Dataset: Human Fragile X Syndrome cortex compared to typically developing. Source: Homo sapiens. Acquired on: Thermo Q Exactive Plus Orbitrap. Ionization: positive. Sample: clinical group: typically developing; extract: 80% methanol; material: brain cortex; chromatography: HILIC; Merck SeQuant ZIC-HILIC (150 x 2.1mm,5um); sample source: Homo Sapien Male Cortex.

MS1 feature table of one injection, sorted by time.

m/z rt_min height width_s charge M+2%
74.072 1.85 2.9e5 12 - -
219.138 1.85 2.5e5 17 - -
105.070 1.85 2.4e5 25 - -
225.148 1.85 2.3e5 19 - -
335.221 1.85 2.2e5 26 - -
171.102 1.85 2.2e5 23 - -
147.117 1.85 2.1e5 20 - -
217.107 1.85 2.0e5 19 - -
114.128 1.85 1.8e5 14 - -
239.164 1.85 1.8e5 25 - -
197.154 1.85 1.7e5 13 - -
135.117 1.85 1.7e5 26 - -
205.159 1.85 1.6e5 22 - -
342.248 1.85 1.3e5 10 - -
167.143 1.85 1.3e5 10 - -
203.107 1.85 1.1e5 16 - -
189.127 1.85 1.1e5 25 - -
285.169 1.85 1.1e5 25 - -
193.159 1.85 1.0e5 20 - -
129.091 1.85 1.0e5 16 - -
235.169 1.85 1.0e5 23 - -
520.340 1.85 1.0e5 30 - -
334.222 1.85 8.8e4 10 - -
87.092 1.85 8.3e4 9 - -
143.107 1.85 7.9e4 14 - -
386.274 1.85 7.9e4 14 - -
290.196 1.85 7.8e4 14 - -
111.081 1.87 6.7e5 19 - -
179.107 1.87 5.8e5 17 - -
233.117 1.87 5.7e5 9 - -
109.101 1.87 5.6e5 20 - -
113.060 1.87 5.0e5 17 - -
251.128 1.87 4.9e5 12 1 -
201.127 1.87 4.6e5 16 - -
139.075 1.87 4.5e5 17 - -
211.133 1.87 4.3e5 17 - -
177.127 1.87 4.1e5 19 - -
107.086 1.87 3.2e5 25 - -
288.253 1.87 3.0e5 19 - -
99.081 1.87 2.9e5 20 - -
237.148 1.87 2.8e5 17 - -
207.138 1.87 2.4e5 17 - -
223.133 1.87 2.4e5 17 - -
262.147 1.87 2.3e5 13 - -
151.148 1.87 1.9e5 14 - -
262.165 1.87 1.9e5 16 - -
209.154 1.87 1.8e5 23 - -
251.164 1.87 1.7e5 26 - -
260.149 1.87 1.7e5 12 - -
157.086 1.87 1.7e5 14 - -
169.122 1.87 1.6e5 19 - -
165.127 1.87 1.5e5 17 - -
228.196 1.87 1.4e5 22 - -
183.138 1.87 1.4e5 17 - -
242.121 1.87 1.4e5 13 - -
83.050 1.87 1.4e5 29 - -
213.138 1.87 1.3e5 13 - -
213.112 1.87 1.2e5 25 - -
254.211 1.87 1.1e5 7 - -
272.222 1.87 1.1e5 16 - -
153.139 1.87 9.4e4 12 - -
173.081 1.87 9.2e4 12 - -
137.060 1.87 9.1e4 30 - -
283.190 1.87 8.8e4 12 - -
192.138 1.87 8.7e4 7 - -
231.138 1.87 8.5e4 20 - -
295.190 1.87 8.4e4 16 - -
496.302 1.87 6.6e4 19 - -
276.180 1.87 6.1e4 9 - -
468.308 1.90 5.5e5 22 1 -
101.060 1.90 5.5e5 17 - -
137.096 1.90 5.4e5 17 - -
139.112 1.90 5.3e5 17 - -
109.065 1.90 4.5e5 20 - -
153.091 1.90 4.2e5 23 - -
181.122 1.90 3.9e5 17 - -
193.122 1.90 3.5e5 25 - -
149.060 1.90 3.4e5 13 - -
336.201 1.90 2.9e5 14 - -
131.070 1.90 2.7e5 14 - -
133.101 1.90 2.6e5 26 - -
197.117 1.90 2.5e5 17 - -
251.185 1.90 2.5e5 12 - -
281.196 1.90 2.4e5 10 - -
209.117 1.90 2.2e5 25 - -
81.070 1.90 2.2e5 23 - -
205.122 1.90 1.9e5 19 - -
229.143 1.90 1.8e5 17 - -
253.143 1.90 1.7e5 25 - -
221.117 1.90 1.6e5 27 - -
121.065 1.90 1.6e5 26 - -
85.065 1.90 1.5e5 20 - -
333.206 1.90 1.5e5 27 - -
159.117 1.90 1.5e5 20 - -
213.148 1.90 1.4e5 20 - -
269.175 1.90 1.4e5 26 - -
316.265 1.90 1.4e5 16 - -
161.096 1.90 1.3e5 29 - -
214.180 1.90 1.2e5 10 - -
143.070 1.90 1.1e5 10 - -
244.100 1.90 1.1e5 20 - -
199.133 1.90 9.6e4 10 - -
771.405 1.90 9.1e4 13 - -
338.217 1.90 8.8e4 6 - -
117.070 1.90 6.8e4 20 - -
115.076 1.92 7.1e5 14 - -
95.086 1.92 6.9e5 20 - -
121.101 1.92 6.5e5 19 - -
141.091 1.92 4.7e5 19 - -
99.044 1.92 4.6e5 14 - -
155.107 1.92 4.4e5 19 - -
165.091 1.92 4.1e5 19 - -
125.060 1.92 3.0e5 16 - -
324.201 1.92 3.0e5 12 - -
278.160 1.92 2.9e5 12 - -
216.196 1.92 2.6e5 13 - -
215.128 1.92 2.6e5 13 - -
187.079 1.92 2.5e5 9 - -
292.175 1.92 2.4e5 12 - -
316.158 1.92 2.0e5 26 - -
352.233 1.92 2.0e5 13 - -
262.111 1.92 1.9e5 10 - -
316.103 1.92 1.9e5 14 - -
328.233 1.92 1.9e5 12 - -
261.127 1.92 1.8e5 9 - -
311.206 1.92 1.7e5 12 - -
306.191 1.92 1.6e5 13 - -
95.050 1.92 1.6e5 30 - -
313.155 1.92 1.5e5 10 - -
294.191 1.92 1.5e5 10 - -
237.170 1.92 1.5e5 10 - -
243.123 1.92 1.5e5 19 - -
289.165 1.92 1.3e5 12 - -
201.112 1.92 1.3e5 19 - -
211.097 1.92 1.2e5 16 - -
153.127 1.92 1.1e5 26 - -
83.086 1.92 1.1e5 30 - -
352.118 1.92 1.0e5 13 - -
145.101 1.92 1.0e5 22 - -
85.077 1.92 9.8e4 13 - -
382.243 1.92 9.4e4 7 - -
394.243 1.92 8.6e4 9 - -
248.149 1.92 8.5e4 14 - -
348.201 1.92 7.2e4 12 - -
223.096 1.92 6.5e4 13 - -
118.065 1.94 4.9e5 27 - -
246.170 1.94 1.9e5 14 - -
343.295 1.94 1.7e5 17 - -
432.280 1.94 1.4e5 10 - -
334.113 1.94 1.1e5 6 - -
117.102 1.94 7.1e4 16 - -
435.167 1.97 1.5e5 13 - -
432.310 1.97 1.3e5 13 - -
231.123 1.97 1.2e5 9 - -
227.164 1.97 1.1e5 16 - -
174.149 1.97 6.7e4 19 - -
198.185 1.99 5.1e5 10 - -
267.180 1.99 4.9e5 10 - -
180.175 1.99 4.0e5 9 - -
388.254 1.99 3.1e5 10 - -
208.170 1.99 2.9e5 9 - -
558.561 1.99 2.8e5 10 - -
274.274 1.99 2.8e5 19 - -
530.529 1.99 2.5e5 16 - -
93.070 1.99 1.7e5 25 - -
163.148 1.99 1.7e5 16 - -
314.217 1.99 1.7e5 7 - -
181.159 1.99 1.6e5 14 - -
304.248 1.99 1.5e5 13 - -
495.327 1.99 1.3e5 27 - -
151.075 1.99 1.3e5 26 - -
337.237 1.99 1.1e5 17 - -
113.096 1.99 1.0e5 25 - -
234.116 2.02 7.5e5 9 - -
223.154 2.02 5.5e5 9 - -
344.228 2.02 3.9e5 7 - -
578.366 2.02 3.3e5 10 - -
167.107 2.02 3.2e5 27 - -
193.143 2.02 2.0e5 7 - -
207.149 2.02 1.6e5 13 - -
297.191 2.02 1.5e5 7 - -
122.097 2.02 1.4e5 13 - -
187.097 2.02 1.2e5 30 - -
296.132 2.02 1.1e5 23 - -
211.144 2.02 9.5e4 9 - -
128.071 2.02 8.9e4 16 - -
210.113 2.02 8.5e4 30 - -
152.107 2.02 8.2e4 17 - -
253.164 2.04 5.0e5 7 - -
271.165 2.04 2.3e5 9 - -
267.159 2.04 2.1e5 26 - -
289.158 2.04 2.1e5 7 - -
414.300 2.04 1.7e5 14 - -
342.238 2.04 1.7e5 9 - -
187.144 2.04 1.0e5 12 - -
180.102 2.04 8.8e4 22 - -
263.142 2.06 6.1e5 7 - -
212.164 2.06 6.1e5 7 - -
283.175 2.06 5.7e5 9 - -
256.100 2.06 4.4e5 10 - -
300.201 2.06 4.3e5 7 - -
372.181 2.06 3.0e5 10 - -
278.142 2.06 2.9e5 6 - -
362.253 2.06 1.8e5 6 - -
172.133 2.06 1.5e5 13 - -
651.353 2.06 1.3e5 9 - -
233.154 2.06 1.2e5 23 - -
769.365 2.06 1.0e5 6 - -
353.232 2.06 9.4e4 23 - -
367.211 2.06 8.8e4 19 - -
132.011 2.09 6.8e5 22 - -
265.154 2.09 6.7e5 7 1 -
202.090 2.09 6.7e5 13 - -
251.139 2.09 5.3e5 6 - -
200.074 2.09 5.2e5 7 - -
209.138 2.09 4.5e5 7 - -
121.029 2.09 4.4e5 9 - -
948.329 2.09 3.4e5 9 1 -
312.126 2.09 3.0e5 7 - -
446.259 2.09 2.9e5 6 - -
198.058 2.09 2.7e5 12 - -
248.132 2.09 2.7e5 7 - -
330.137 2.09 2.5e5 16 - -
86.006 2.09 2.3e5 23 - -
264.127 2.09 2.3e5 6 - -
332.152 2.09 2.2e5 12 - -
346.132 2.09 2.2e5 6 - -
191.107 2.09 2.1e5 23 - -
160.043 2.09 2.0e5 4 - -
490.286 2.09 2.0e5 6 - -
276.126 2.09 1.8e5 22 - -
272.095 2.09 1.8e5 13 - -
192.160 2.09 1.8e5 13 - -
290.105 2.09 1.7e5 7 - -
314.142 2.09 1.6e5 22 - -
256.082 2.09 1.6e5 10 - -
472.236 2.09 1.6e5 10 - -
181.086 2.09 1.6e5 25 - -
197.045 2.09 1.6e5 10 - -
318.181 2.09 1.5e5 9 - -
151.039 2.09 1.5e5 14 - -
170.154 2.09 1.5e5 7 - -
583.198 2.09 1.5e5 7 - -
332.189 2.09 1.5e5 6 - -
283.154 2.09 1.5e5 26 - -
265.143 2.09 1.4e5 26 - -
207.102 2.09 1.3e5 13 - -
249.148 2.09 1.3e5 27 - -
225.112 2.09 1.3e5 25 - -
386.163 2.09 1.2e5 10 - -
288.126 2.09 1.2e5 17 - -
288.217 2.09 1.2e5 7 - -
299.149 2.09 1.2e5 17 - -
288.090 2.09 1.1e5 6 - -
260.095 2.09 1.1e5 10 - -
246.080 2.09 1.1e5 7 - -
349.201 2.09 1.1e5 23 - -
196.060 2.09 9.5e4 6 - -
230.085 2.09 9.2e4 28 - -
146.027 2.09 9.1e4 9 - -
302.142 2.09 8.9e4 6 - -
370.168 2.09 8.8e4 7 - -
328.121 2.09 8.7e4 13 - -
199.108 2.09 8.3e4 7 - -
247.133 2.09 7.8e4 25 - -
188.038 2.09 7.8e4 9 - -
150.055 2.09 6.6e4 17 - -
257.149 2.11 6.7e5 6 - -
208.046 2.11 6.3e5 6 - -
227.128 2.11 6.0e5 7 - -
358.207 2.11 4.6e5 4 - -
402.233 2.11 4.6e5 6 - -
166.086 2.11 4.1e5 17 - -
184.060 2.11 3.7e5 15 - -
122.027 2.11 3.7e5 9 - -
125.107 2.11 3.2e5 20 - -
304.158 2.11 2.8e5 7 - -
148.043 2.11 2.8e5 9 - -
361.125 2.11 2.5e5 9 - -
133.086 2.11 2.3e5 13 - -
557.329 2.11 2.0e5 7 - -
328.223 2.11 1.9e5 6 - -
154.123 2.11 1.8e5 6 - -
261.126 2.11 1.7e5 4 - -
256.175 2.11 1.7e5 6 - -
230.121 2.11 1.6e5 9 - -
208.097 2.11 1.6e5 4 - -
228.123 2.11 1.5e5 19 - -
293.149 2.11 1.4e5 4 - -
288.191 2.11 1.4e5 7 - -
199.097 2.11 1.4e5 22 - -
332.218 2.11 1.3e5 6 - -
304.121 2.11 1.2e5 6 - -
456.281 2.11 1.1e5 6 - -
675.345 2.11 1.1e5 6 - -
177.112 2.11 1.1e5 17 - -
348.147 2.11 1.1e5 6 - -
368.229 2.11 9.3e4 10 - -
388.179 2.11 9.1e4 13 - -
286.201 2.11 8.9e4 10 - -
166.050 2.11 8.6e4 13 - -
226.108 2.11 8.4e4 6 - -
213.123 2.11 7.0e4 17 - -
486.292 2.14 4.5e5 10 1 -
249.127 2.14 4.5e5 13 - -
434.195 2.14 2.1e5 7 - -
140.107 2.14 1.2e5 17 - -
455.037 2.14 1.2e5 12 - -
269.095 2.14 9.0e4 10 - -
609.360 2.16 1.5e5 9 1 -
314.180 2.16 1.3e5 9 - -
415.255 2.16 1.1e5 10 - -
212.084 2.16 9.7e4 7 - -
186.058 2.19 3.9e5 22 - -
295.165 2.19 3.2e5 25 - -
219.080 2.19 1.7e5 15 - -
237.123 2.19 1.5e5 31 - -
737.419 2.19 7.7e4 7 - -
272.186 2.19 6.0e4 42 - -
195.088 2.19 4.7e4 16 - -
260.186 2.21 4.7e5 19 1 -
190.053 2.21 4.6e5 23 - -
520.313 2.21 4.3e5 38 - -
217.155 2.21 3.0e5 25 - -
330.202 2.21 8.6e4 28 - -
154.086 2.21 8.0e4 80 - -
157.086 2.21 4.6e4 13 - -
172.112 2.23 4.3e5 6 - -
143.118 2.23 2.0e5 25 - -
156.102 2.23 1.3e5 45 - -
174.091 2.23 1.2e5 12 - -
300.192 2.23 7.5e4 48 - -
101.108 2.23 6.6e4 12 - -
215.094 2.23 5.5e4 19 - -
138.091 2.26 3.0e5 31 - -
202.053 2.26 1.7e5 38 - -
212.085 2.26 1.1e5 39 - -
304.212 2.26 8.8e4 20 - -
148.076 2.26 7.2e4 22 - -
182.081 2.26 6.8e4 17 - -
235.111 2.26 6.3e4 17 - -
146.165 2.26 5.5e4 46 - -
145.032 2.28 3.5e5 35 - -
521.316 2.28 1.2e5 32 - -
231.060 2.28 1.1e5 17 - -
158.082 2.28 6.7e4 51 - -
292.121 2.28 6.4e4 31 - -
82.014 2.28 5.5e4 29 - -
208.133 2.28 5.3e4 15 - -
203.223 2.28 4.4e4 29 - -
191.057 2.28 3.9e4 13 - -
222.079 2.31 3.4e5 26 - -
103.956 2.31 2.6e5 7 - -
232.191 2.31 2.4e5 77 - -
174.076 2.31 2.0e5 23 - -
106.065 2.31 1.8e5 19 - -
230.048 2.31 1.6e5 20 - -
131.162 2.31 1.4e5 90 - -
99.027 2.31 1.0e5 38 - -
212.106 2.31 9.0e4 15 - -
206.154 2.31 8.9e4 51 - -
234.036 2.31 8.9e4 42 - -
137.071 2.31 7.8e4 33 - -
79.055 2.31 4.4e4 13 - -
85.051 2.31 4.4e4 15 - -
130.050 2.33 3.4e5 54 - -
212.038 2.33 1.1e5 16 - -
164.071 2.33 9.2e4 16 - -
146.060 2.33 8.2e4 52 - -
122.060 2.33 8.2e4 23 - -
105.074 2.33 6.0e4 51 - -
148.097 2.33 5.7e4 13 - -
101.116 2.33 4.2e4 13 - -
303.074 2.36 5.1e4 38 - -
137.025 2.36 4.3e4 7 - -
92.058 2.36 3.1e4 12 - -
248.091 2.38 6.1e4 41 - -
290.142 2.38 4.4e4 10 - -
184.043 2.38 4.3e4 23 - -
389.345 2.38 4.0e4 26 - -
184.170 2.38 3.6e4 6 - -
144.102 2.40 2.7e5 39 - -
230.067 2.40 2.5e5 17 - -
262.111 2.40 3.8e4 15 - -
83.061 2.43 4.6e5 19 - -
190.107 2.43 4.4e5 71 - -
287.100 2.43 1.6e5 36 - -
242.094 2.43 6.0e4 19 - -
276.065 2.45 8.3e4 31 - -
175.131 2.45 5.5e4 46 - -
118.082 2.45 4.8e4 26 - -
87.100 2.45 4.3e4 7 - -
110.060 2.48 3.8e5 19 - -
266.121 2.48 2.8e5 51 - -
116.053 2.48 1.8e5 44 - -
145.069 2.48 1.7e5 52 - -
191.085 2.48 1.6e5 12 - -
124.076 2.48 1.6e5 38 - -
245.165 2.48 7.9e4 26 - -
145.134 2.48 6.3e4 39 - -
